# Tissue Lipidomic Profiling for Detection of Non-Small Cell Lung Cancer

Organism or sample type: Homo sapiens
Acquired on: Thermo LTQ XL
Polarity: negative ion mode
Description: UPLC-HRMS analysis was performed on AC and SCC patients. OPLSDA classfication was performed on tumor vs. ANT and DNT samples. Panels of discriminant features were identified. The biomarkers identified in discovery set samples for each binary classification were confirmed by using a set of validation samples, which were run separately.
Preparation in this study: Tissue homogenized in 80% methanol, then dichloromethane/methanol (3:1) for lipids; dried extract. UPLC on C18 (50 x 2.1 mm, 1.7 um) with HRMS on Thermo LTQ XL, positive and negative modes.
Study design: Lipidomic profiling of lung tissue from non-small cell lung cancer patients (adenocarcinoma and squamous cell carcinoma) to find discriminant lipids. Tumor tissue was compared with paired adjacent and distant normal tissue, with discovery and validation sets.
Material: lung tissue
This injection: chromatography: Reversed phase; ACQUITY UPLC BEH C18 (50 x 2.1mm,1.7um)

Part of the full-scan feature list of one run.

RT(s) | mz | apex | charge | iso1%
479 | 818.573 | 1.4e5 | 1 | 71
481 | 898.579 | 9.4e5 | 1 | 50
481 | 820.564 | 6.0e5 | - | -
481 | 830.511 | 5.1e5 | 1 | 36
481 | 207.650 | 2.3e5 | - | -
481 | 830.489 | 2.1e5 | - | -
481 | 874.619 | 2.1e5 | 1 | 38
481 | 596.527 | 1.6e5 | 1 | 60
481 | 913.605 | 1.5e5 | - | -
481 | 1012.673 | 1.3e5 | 1 | 55
481 | 664.515 | 1.3e5 | - | -
481 | 147.029 | 1.1e5 | - | -
481 | 960.552 | 1.0e5 | - | -
481 | 249.079 | 9.3e4 | - | -
483 | 770.571 | 6.4e5 | 1 | 36
483 | 133.013 | 2.7e5 | - | -
483 | 822.564 | 2.4e5 | 1 | 47
483 | 847.583 | 2.2e5 | 1 | 58
483 | 1172.710 | 1.2e5 | 1 | 48
483 | 205.035 | 1.2e5 | - | -
483 | 207.901 | 1.1e5 | - | -
483 | 829.938 | 1.0e5 | 1 | 49
483 | 171.066 | 8.3e4 | - | -
485 | 183.075 | 1.1e5 | - | -
487 | 792.580 | 1.0e6 | 1 | 48
487 | 918.609 | 8.4e5 | 1 | 53
487 | 751.549 | 8.2e5 | 1 | 26
487 | 538.520 | 3.3e5 | 1 | 37
487 | 872.587 | 1.9e5 | 1 | 41
487 | 754.538 | 1.6e5 | - | -
487 | 623.538 | 1.0e5 | - | -
487 | 157.051 | 8.0e4 | - | -
490 | 772.596 | 1.1e6 | 1 | 50
490 | 146.024 | 7.0e5 | - | -
490 | 854.649 | 4.3e5 | - | -
490 | 763.546 | 3.4e5 | 1 | 43
490 | 1078.646 | 2.9e5 | 1 | 66
490 | 825.567 | 1.2e5 | - | -
490 | 804.518 | 9.6e4 | - | -
492 | 727.529 | 5.5e5 | 1 | 40
